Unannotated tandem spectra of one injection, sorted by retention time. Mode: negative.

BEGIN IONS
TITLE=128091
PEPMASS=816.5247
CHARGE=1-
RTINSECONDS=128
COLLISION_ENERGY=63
168.040 59
224.067 10
255.229 100
256.233 13
279.229 100
280.231 14
281.244 24
283.261 17
303.229 43
304.232 9
305.244 31
END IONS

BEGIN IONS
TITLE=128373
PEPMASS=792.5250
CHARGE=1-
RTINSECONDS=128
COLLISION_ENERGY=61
168.040 33
224.063 5
255.229 63
256.233 13
279.229 100
280.232 19
281.244 48
282.247 9
END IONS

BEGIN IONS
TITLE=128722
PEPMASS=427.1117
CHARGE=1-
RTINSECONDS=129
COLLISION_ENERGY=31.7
119.014 45
123.040 53
140.163 48
156.971 44
168.984 36
178.988 62
193.047 68
207.001 65
225.072 50
248.993 47
253.045 49
254.031 40
262.971 37
295.058 54
298.081 59
300.065 60
346.131 36
351.359 100
END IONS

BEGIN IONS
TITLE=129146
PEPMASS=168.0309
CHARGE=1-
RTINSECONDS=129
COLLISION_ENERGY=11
102.989 1
107.007 3
108.043 8
109.966 1
120.986 1
122.057 2
122.920 1
123.005 2
127.108 5
132.865 8
134.863 8
136.835 3
138.093 2
142.989 7
165.799 1
168.030 100
END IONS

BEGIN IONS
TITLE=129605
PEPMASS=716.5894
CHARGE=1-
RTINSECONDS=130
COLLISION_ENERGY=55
100.039 16
118.046 14
130.049 20
165.051 20
168.037 20
248.062 15
253.211 33
255.231 54
267.229 27
280.259 15
282.239 22
337.342 100
338.346 40
340.991 13
365.336 26
383.352 52
426.387 36
439.396 14
END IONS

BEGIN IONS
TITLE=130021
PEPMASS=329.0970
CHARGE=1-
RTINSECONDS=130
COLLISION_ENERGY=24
169.121 50
171.099 82
172.104 34
174.051 29
179.045 34
179.068 48
183.134 45
184.857 38
199.131 100
201.110 71
220.143 66
221.151 57
236.103 36
249.068 29
251.193 28
269.076 30
294.173 30
315.113 29
END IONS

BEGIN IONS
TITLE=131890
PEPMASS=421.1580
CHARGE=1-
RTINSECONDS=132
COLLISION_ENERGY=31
109.026 56
113.022 41
123.047 71
151.035 40
171.097 51
181.981 47
187.042 100
191.082 42
205.155 40
206.159 49
213.954 68
221.114 45
237.049 35
284.026 39
298.003 32
343.974 63
348.087 78
348.984 53
END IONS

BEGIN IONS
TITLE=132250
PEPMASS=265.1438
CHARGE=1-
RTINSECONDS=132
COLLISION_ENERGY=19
109.026 5
110.068 10
118.060 12
145.024 5
150.997 8
162.997 10
163.036 4
163.059 5
189.052 11
199.982 4
205.115 5
206.030 8
208.104 6
209.105 5
224.070 6
225.072 4
240.052 5
265.144 100
END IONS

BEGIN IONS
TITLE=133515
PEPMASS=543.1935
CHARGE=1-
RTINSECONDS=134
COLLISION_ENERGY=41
109.853 75
135.043 55
136.014 69
149.025 73
150.032 68
152.008 53
161.023 74
164.078 68
165.054 58
177.050 100
179.070 49
269.245 63
280.978 59
288.995 48
302.958 69
321.126 54
352.996 68
407.982 70
END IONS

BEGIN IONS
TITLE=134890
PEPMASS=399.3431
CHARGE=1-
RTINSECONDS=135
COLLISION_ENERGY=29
149.021 5
167.027 5
168.007 6
168.030 100
169.035 8
170.024 6
197.048 8
209.054 4
238.026 5
248.993 5
268.033 6
281.044 6
282.046 5
309.037 25
310.042 6
323.327 6
358.066 20
399.342 24
END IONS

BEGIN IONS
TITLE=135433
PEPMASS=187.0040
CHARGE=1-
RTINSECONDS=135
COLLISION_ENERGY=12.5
107.047 100
108.051 12
109.027 40
146.025 5
END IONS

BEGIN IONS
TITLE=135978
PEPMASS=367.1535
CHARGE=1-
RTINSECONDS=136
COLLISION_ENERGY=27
102.073 15
107.035 17
111.005 26
151.037 15
154.996 15
162.025 26
164.002 25
178.024 26
205.007 17
209.149 20
217.044 19
251.145 15
297.197 16
308.968 20
311.162 22
323.326 26
324.333 28
367.153 100
END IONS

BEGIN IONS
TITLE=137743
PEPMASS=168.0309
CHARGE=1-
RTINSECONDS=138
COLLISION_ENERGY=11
103.056 4
168.031 100
END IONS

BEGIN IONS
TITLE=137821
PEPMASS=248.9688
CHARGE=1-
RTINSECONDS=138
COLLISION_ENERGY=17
113.014 1
119.048 2
135.038 1
144.927 2
149.025 1
165.020 1
184.999 1
230.001 1
230.981 1
248.969 100
END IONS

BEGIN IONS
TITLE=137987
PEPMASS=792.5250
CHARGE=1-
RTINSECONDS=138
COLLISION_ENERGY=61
168.040 17
224.065 5
255.228 56
256.233 9
279.229 100
280.233 20
281.244 40
282.246 8
END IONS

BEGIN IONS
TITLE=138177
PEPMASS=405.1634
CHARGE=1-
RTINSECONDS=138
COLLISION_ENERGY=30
108.020 100
123.043 25
124.047 38
137.060 26
149.024 17
150.024 57
165.052 31
168.029 17
170.035 30
175.007 31
177.051 60
178.024 72
181.043 43
195.017 37
217.059 17
285.150 22
296.033 27
347.003 18
END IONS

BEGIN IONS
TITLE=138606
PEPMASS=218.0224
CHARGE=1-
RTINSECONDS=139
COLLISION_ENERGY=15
148.045 4
168.031 100
169.034 6
170.027 6
END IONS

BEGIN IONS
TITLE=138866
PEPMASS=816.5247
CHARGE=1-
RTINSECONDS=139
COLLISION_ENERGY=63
168.041 30
224.067 15
255.229 69
256.232 13
259.239 8
279.180 5
279.229 100
280.232 22
281.244 28
282.246 4
283.260 14
303.226 29
305.245 42
END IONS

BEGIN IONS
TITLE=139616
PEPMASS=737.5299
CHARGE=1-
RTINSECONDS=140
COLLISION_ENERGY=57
168.040 100
169.042 4
281.247 5
END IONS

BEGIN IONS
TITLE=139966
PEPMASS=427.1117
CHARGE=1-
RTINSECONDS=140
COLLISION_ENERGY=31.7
108.018 100
113.986 57
127.074 68
166.019 45
190.990 53
191.067 44
199.009 46
207.004 77
246.026 45
285.079 44
295.057 60
298.071 46
302.975 55
309.237 71
309.973 48
325.068 50
342.990 45
343.074 47
END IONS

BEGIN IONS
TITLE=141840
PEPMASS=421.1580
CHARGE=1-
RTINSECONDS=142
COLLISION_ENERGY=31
102.052 91
109.026 78
124.038 70
130.990 77
134.980 56
136.046 82
195.020 78
199.996 49
203.031 50
282.008 61
295.054 78
296.051 68
296.975 52
337.335 63
340.241 54
373.998 74
387.196 100
402.962 72
END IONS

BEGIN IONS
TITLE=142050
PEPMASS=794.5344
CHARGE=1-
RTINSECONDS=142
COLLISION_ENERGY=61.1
168.037 15
224.069 4
255.229 82
256.230 15
279.229 51
280.229 9
281.245 100
282.247 21
283.255 4
END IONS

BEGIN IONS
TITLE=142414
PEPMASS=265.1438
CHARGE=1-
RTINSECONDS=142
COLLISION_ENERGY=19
111.005 12
117.033 5
139.015 11
147.039 4
149.021 4
155.040 5
164.006 13
175.030 7
180.986 6
182.032 7
185.091 5
192.959 6
223.076 9
223.998 6
224.075 6
226.015 5
234.079 7
265.143 100
END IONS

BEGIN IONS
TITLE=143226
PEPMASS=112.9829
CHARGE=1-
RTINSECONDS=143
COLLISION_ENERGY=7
101.920 100
END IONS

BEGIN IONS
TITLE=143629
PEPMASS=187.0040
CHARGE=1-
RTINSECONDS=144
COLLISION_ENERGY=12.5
107.048 100
108.051 11
109.026 8
109.051 9
159.006 4
160.994 10
187.002 25
END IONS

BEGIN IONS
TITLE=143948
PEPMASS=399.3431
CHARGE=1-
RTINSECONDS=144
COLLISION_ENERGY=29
168.004 5
168.031 100
170.027 4
240.039 5
309.038 10
358.064 6
399.347 5
END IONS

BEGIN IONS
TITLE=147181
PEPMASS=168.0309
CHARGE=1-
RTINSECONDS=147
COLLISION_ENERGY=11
109.959 31
115.040 5
163.134 2
168.032 100
END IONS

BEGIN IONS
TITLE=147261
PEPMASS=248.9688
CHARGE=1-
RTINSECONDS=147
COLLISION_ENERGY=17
114.995 1
125.938 1
191.030 1
205.048 2
218.991 2
228.981 1
248.969 100
END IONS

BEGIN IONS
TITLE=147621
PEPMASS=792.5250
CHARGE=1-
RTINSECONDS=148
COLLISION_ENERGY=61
168.041 15
255.229 68
256.231 11
279.229 100
280.234 15
281.244 40
282.246 7
END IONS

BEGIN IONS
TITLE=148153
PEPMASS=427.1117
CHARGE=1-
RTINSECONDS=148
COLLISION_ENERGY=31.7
100.037 100
108.986 60
110.061 50
119.014 64
123.044 78
130.993 66
133.012 92
154.992 83
168.004 83
178.080 69
196.949 68
242.033 54
255.066 51
264.042 58
298.080 50
310.082 80
311.085 50
370.171 84
END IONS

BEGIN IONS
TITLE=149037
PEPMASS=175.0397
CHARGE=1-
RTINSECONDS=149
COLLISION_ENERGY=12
100.999 8
102.003 16
103.014 5
104.981 10
104.999 7
116.999 3
117.013 1
119.014 11
120.015 5
129.030 7
135.041 5
145.023 2
146.019 12
160.010 1
162.028 5
164.011 4
175.040 100
END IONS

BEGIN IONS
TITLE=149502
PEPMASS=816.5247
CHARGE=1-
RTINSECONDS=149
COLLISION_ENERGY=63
168.040 30
224.065 8
255.230 64
256.231 6
279.229 100
280.232 10
281.244 24
283.258 14
303.228 16
304.228 7
305.245 24
306.246 8
307.261 8
END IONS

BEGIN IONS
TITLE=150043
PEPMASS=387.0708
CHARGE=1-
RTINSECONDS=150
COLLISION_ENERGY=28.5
108.025 5
134.031 5
147.026 5
191.031 25
211.037 20
223.039 9
225.054 5
239.032 19
267.026 40
268.029 7
269.042 16
270.043 5
295.021 100
296.024 27
297.029 5
313.031 8
327.074 5
387.065 64
END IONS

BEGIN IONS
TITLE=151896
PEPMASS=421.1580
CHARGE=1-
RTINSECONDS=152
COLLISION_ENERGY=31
109.026 77
111.077 76
122.997 57
134.035 38
137.023 67
151.001 83
153.018 42
164.002 83
172.104 47
188.994 41
201.053 34
205.151 100
241.047 36
252.995 84
266.982 77
319.002 41
327.010 80
363.977 42
END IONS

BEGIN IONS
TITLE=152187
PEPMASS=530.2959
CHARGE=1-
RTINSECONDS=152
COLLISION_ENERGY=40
168.039 6
224.066 12
255.229 100
256.233 20
END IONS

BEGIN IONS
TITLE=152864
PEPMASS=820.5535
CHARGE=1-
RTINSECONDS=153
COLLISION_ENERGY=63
168.041 36
224.063 7
255.228 6
279.228 100
280.232 20
281.243 35
282.248 8
283.259 53
284.263 6
305.243 7
306.249 4
307.259 6
END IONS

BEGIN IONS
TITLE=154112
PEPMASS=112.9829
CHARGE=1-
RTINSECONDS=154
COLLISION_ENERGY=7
102.960 7
104.276 36
112.981 100
END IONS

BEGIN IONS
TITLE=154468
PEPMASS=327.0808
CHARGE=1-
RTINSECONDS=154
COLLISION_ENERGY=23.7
125.095 28
127.106 29
128.112 28
139.110 31
147.008 27
171.099 98
183.133 33
194.123 28
197.117 26
201.112 28
204.972 31
209.115 42
211.093 38
211.129 97
219.063 32
229.140 100
307.990 29
311.211 44
END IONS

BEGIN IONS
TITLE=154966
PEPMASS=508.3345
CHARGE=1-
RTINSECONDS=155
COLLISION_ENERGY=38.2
152.991 7
224.068 6
283.259 100
284.263 25
END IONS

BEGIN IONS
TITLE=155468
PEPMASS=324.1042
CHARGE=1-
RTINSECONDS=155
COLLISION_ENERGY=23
111.006 44
137.986 4
153.016 100
154.018 9
156.989 6
164.038 5
171.104 5
183.010 20
188.043 4
191.020 8
197.058 4
201.111 5
209.149 6
211.119 4
229.140 5
238.047 7
295.058 10
END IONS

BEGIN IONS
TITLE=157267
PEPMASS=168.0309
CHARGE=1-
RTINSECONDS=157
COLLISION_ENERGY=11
132.869 15
168.031 100
END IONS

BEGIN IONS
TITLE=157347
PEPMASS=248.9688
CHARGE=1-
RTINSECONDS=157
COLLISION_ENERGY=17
114.142 1
178.062 2
194.034 1
222.987 2
248.969 100
END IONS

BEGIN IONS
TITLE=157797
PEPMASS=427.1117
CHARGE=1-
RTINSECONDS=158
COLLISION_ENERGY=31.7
119.029 44
137.084 30
153.083 54
170.042 37
175.035 32
181.030 29
186.109 45
200.997 33
219.090 39
249.099 40
253.969 29
266.980 37
267.004 46
285.206 34
298.081 54
313.102 100
358.967 33
376.980 43
END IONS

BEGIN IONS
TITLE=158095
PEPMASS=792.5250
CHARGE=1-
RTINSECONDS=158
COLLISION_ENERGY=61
152.992 6
168.039 22
224.065 8
255.228 56
256.232 8
279.229 100
280.233 19
281.245 50
282.249 9
END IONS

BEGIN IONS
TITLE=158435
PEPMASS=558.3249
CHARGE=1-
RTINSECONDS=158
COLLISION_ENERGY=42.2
168.040 5
224.066 10
281.241 13
282.249 6
283.260 100
284.262 25
END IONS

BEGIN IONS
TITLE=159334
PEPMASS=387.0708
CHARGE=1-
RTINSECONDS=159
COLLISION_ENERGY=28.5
111.006 13
136.983 9
142.008 10
161.015 12
163.108 10
190.985 13
191.033 84
211.038 32
225.051 17
240.040 12
267.025 35
269.041 19
270.047 10
294.976 15
295.020 100
296.023 57
313.028 9
387.066 82
END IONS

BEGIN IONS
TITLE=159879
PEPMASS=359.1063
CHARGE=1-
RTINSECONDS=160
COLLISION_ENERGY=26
112.978 53
135.042 38
136.013 71
149.022 63
152.007 38
166.986 60
202.987 40
238.941 50
240.036 100
241.043 68
255.062 58
269.072 55
283.056 60
286.083 47
295.993 42
298.081 56
309.979 42
313.103 80
END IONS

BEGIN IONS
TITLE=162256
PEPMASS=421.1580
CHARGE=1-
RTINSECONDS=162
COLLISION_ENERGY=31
109.025 61
112.984 36
121.005 26
123.040 40
135.077 100
170.009 68
176.980 42
212.009 52
240.973 37
252.995 36
259.051 39
296.051 67
298.008 27
299.006 29
312.037 47
319.094 48
361.023 73
382.973 39
END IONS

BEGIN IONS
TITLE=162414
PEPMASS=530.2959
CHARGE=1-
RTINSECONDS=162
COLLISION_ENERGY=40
168.040 6
224.066 6
255.229 100
256.232 22
END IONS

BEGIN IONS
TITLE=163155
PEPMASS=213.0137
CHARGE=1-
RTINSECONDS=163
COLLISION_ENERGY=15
103.000 36
110.037 31
112.051 47
119.048 31
129.016 26
137.059 63
142.997 53
143.042 100
149.038 57
150.030 34
151.000 56
153.049 78
159.028 68
161.049 52
177.035 93
186.054 16
197.111 33
213.014 79
END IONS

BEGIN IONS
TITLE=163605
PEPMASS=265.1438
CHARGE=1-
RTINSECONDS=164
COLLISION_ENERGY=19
104.992 10
108.986 9
109.999 6
118.980 9
130.993 8
148.983 10
153.017 7
154.006 6
163.001 11
169.043 8
191.058 8
193.041 12
196.047 6
216.987 10
227.009 6
239.064 7
244.983 8
265.144 100
END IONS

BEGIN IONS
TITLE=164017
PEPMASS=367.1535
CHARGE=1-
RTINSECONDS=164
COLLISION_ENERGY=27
109.029 5
153.018 6
153.044 3
155.106 4
162.028 10
174.975 4
191.034 3
192.017 4
192.981 4
199.037 3
208.169 4
211.133 3
244.979 3
247.010 7
262.995 7
326.979 4
332.246 5
367.153 100
END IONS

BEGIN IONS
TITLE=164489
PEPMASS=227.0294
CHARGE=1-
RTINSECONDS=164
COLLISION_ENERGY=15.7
102.027 31
109.026 88
115.051 16
125.015 52
125.043 27
138.982 18
156.048 21
166.160 43
166.985 37
168.031 100
181.999 32
182.054 30
183.006 16
184.999 41
185.061 41
199.072 21
207.988 17
211.135 18
END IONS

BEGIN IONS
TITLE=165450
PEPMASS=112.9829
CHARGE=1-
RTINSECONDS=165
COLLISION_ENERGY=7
113.025 100
END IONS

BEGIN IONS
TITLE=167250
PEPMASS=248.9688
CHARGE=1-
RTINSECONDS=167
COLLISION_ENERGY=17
182.991 1
248.969 100
END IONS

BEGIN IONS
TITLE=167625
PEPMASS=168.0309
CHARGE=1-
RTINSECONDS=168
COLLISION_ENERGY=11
107.046 34
109.965 20
125.021 48
134.861 68
168.032 100
END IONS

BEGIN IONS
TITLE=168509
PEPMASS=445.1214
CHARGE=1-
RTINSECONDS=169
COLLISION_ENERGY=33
112.980 12
119.015 13
135.044 14
149.020 18
150.027 45
151.034 11
151.051 11
160.838 13
162.836 12
164.047 14
165.054 100
166.056 15
180.039 17
193.046 12
195.063 14
203.034 12
236.974 13
242.978 11
END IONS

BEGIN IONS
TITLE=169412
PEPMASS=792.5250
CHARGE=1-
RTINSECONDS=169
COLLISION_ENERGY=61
168.040 17
224.065 5
255.229 52
256.233 10
279.228 100
280.232 18
281.244 37
282.249 5
END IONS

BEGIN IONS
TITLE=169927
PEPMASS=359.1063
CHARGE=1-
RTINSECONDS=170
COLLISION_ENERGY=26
136.013 100
141.088 41
149.020 63
150.056 50
151.036 77
164.046 86
178.989 46
189.061 38
197.111 50
210.113 37
213.050 41
247.131 44
255.020 44
270.054 62
287.039 79
289.177 51
294.037 48
344.088 45
END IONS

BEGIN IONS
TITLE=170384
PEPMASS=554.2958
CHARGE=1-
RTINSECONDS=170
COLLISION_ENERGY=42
152.992 9
168.040 14
224.064 14
242.077 4
279.229 100
280.231 35
281.244 77
282.247 15
283.260 36
END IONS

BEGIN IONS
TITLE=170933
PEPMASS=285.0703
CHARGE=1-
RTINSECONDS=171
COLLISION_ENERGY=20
112.045 85
113.021 84
116.061 64
117.029 100
133.022 78
134.031 59
145.028 97
148.046 65
149.017 100
154.006 56
164.017 66
164.078 47
195.098 77
207.018 58
207.064 77
207.097 64
220.023 55
269.033 55
END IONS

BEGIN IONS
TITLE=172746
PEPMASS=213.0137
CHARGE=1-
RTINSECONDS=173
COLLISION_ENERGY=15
129.016 100
151.029 16
171.041 37
200.011 19
213.014 37
END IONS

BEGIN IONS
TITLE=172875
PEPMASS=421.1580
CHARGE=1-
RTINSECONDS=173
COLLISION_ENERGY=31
101.020 40
108.018 70
112.981 79
139.031 43
166.990 23
179.981 56
196.031 46
212.009 37
216.997 28
233.077 29
258.053 38
265.032 100
270.999 32
281.240 31
289.024 39
336.134 19
367.147 38
406.183 31
END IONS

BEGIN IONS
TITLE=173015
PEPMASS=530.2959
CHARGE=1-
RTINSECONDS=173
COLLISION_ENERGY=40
168.041 5
224.065 8
255.229 100
256.232 24
END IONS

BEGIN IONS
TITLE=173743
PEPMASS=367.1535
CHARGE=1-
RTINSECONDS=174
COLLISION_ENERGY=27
112.980 5
129.051 4
141.854 5
146.077 4
148.006 4
160.014 6
166.025 6
175.035 8
175.924 5
208.018 4
216.985 6
232.012 5
232.967 5
244.979 4
307.296 9
311.161 9
354.136 5
367.151 100
END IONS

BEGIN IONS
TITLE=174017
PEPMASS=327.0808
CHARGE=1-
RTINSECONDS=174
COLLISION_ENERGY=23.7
116.074 23
125.094 20
134.035 17
139.109 18
143.047 18
149.992 27
167.030 27
171.101 100
183.008 22
183.138 19
185.000 29
194.010 25
204.035 17
211.133 82
229.139 46
240.059 19
279.061 30
287.984 22
END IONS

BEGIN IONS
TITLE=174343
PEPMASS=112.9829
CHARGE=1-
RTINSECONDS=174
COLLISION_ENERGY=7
112.988 100
END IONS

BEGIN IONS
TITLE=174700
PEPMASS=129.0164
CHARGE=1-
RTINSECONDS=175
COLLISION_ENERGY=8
129.000 83
129.040 100
END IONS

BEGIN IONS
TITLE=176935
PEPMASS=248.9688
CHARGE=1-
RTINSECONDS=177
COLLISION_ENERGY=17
132.051 1
178.159 1
205.047 2
248.968 100
END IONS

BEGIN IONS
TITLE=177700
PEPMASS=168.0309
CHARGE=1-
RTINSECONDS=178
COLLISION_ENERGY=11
116.021 29
126.877 4
126.960 28
132.835 22
132.865 11
136.860 20
142.041 34
143.844 4
168.032 100
END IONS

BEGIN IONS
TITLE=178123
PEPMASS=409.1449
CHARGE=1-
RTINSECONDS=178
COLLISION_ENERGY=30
122.031 5
149.021 12
150.001 6
150.029 51
151.036 8
152.993 10
163.036 4
164.045 11
165.053 100
166.055 11
180.038 19
195.063 11
205.036 5
286.079 15
287.084 10
293.171 5
301.104 9
340.998 4
END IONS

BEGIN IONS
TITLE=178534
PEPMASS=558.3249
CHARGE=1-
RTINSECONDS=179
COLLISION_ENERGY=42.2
224.065 8
242.076 6
281.243 12
283.259 100
284.262 26
END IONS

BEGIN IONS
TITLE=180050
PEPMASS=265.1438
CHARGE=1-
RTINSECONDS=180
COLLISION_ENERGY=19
111.006 27
119.904 9
135.038 9
137.015 9
150.086 11
154.020 19
161.019 11
162.029 13
163.000 10
164.007 26
165.044 11
175.017 21
197.057 16
208.033 13
247.991 16
248.084 9
249.028 10
265.142 100
END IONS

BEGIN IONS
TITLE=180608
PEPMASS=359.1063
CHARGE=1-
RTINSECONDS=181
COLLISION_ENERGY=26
115.001 26
121.025 44
129.017 43
142.037 48
149.021 100
150.027 30
164.043 52
165.051 24
183.135 42
202.035 24
203.032 41
216.987 26
246.071 28
269.076 24
272.994 34
298.081 24
302.944 31
316.970 25
END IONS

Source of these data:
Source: Homo sapiens
Mass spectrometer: Agilent 6550 QTOF
Preparation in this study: Chloroform-methanol (2:1) extraction split into aqueous and organic fractions, reconstituted in methanol-water with reserpine internal standard; HILIC and RPLC on Agilent 6550 Q-TOF, positive and negative ionization.
Clinical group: unexplained infertility
Material: follicular fluid
Method: HILIC negative mode
Sample: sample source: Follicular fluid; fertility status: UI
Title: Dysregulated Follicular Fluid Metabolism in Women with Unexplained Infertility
